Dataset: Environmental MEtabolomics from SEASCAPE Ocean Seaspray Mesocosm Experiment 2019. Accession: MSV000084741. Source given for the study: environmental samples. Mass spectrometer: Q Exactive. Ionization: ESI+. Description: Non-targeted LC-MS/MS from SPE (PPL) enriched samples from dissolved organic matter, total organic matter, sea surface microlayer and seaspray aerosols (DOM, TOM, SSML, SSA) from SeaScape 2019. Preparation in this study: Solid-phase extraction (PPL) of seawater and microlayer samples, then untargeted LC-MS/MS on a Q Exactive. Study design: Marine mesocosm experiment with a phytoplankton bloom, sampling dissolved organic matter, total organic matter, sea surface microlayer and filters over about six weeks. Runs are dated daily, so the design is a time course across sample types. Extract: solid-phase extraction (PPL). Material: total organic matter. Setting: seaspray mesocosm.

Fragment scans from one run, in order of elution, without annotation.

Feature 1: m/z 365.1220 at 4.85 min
348.1502: 999
348.1115: 682
302.1067: 518
334.1354: 491
302.1426: 490
306.1369: 474
320.1540: 469
348.2228: 422
316.1208: 397
320.1182: 383
260.1298: 383
348.1827: 361
288.1258: 317
234.1149: 302
274.1132: 287
246.1157: 283
330.1380: 276
321.1486: 274
260.0937: 273
284.1322: 259
288.0881: 259
292.1219: 250

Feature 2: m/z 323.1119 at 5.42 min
306.1356: 999
306.0974: 833
278.1416: 603
292.1186: 591
264.1218: 517
292.0840: 465
232.0975: 456
306.1725: 420
260.1283: 408
246.1131: 401
292.1433: 378
264.0875: 312
266.1756: 296
260.0920: 294
262.1801: 293
288.1620: 282
250.1312: 277
204.1011: 276
306.2079: 275
274.1080: 252
232.1335: 252
246.0774: 247

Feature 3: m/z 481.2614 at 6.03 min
481.2622: 999
419.2359: 6

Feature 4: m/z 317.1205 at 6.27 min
317.1207: 999
229.1825: 11
271.1346: 7
257.1183: 6
299.1007: 6
229.1206: 6
215.1061: 5

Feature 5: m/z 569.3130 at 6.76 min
569.3339: 999
569.2456: 125
569.2015: 69
568.3154: 25

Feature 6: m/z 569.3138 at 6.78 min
569.3331: 999
569.2451: 110
569.2032: 53
568.3113: 36

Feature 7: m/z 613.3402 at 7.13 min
613.3608: 999
613.2629: 120
613.2144: 48

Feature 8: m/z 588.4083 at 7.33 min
490.3379: 999

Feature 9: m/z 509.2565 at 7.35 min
509.2722: 999
509.1966: 103
509.1628: 54
508.2522: 30

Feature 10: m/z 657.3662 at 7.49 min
104.1077: 999

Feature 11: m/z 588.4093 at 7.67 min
588.4296: 999
588.3358: 116
588.2930: 59
588.5256: 34

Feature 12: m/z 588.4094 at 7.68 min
588.4306: 999
588.3367: 122
588.2932: 57
588.5256: 32
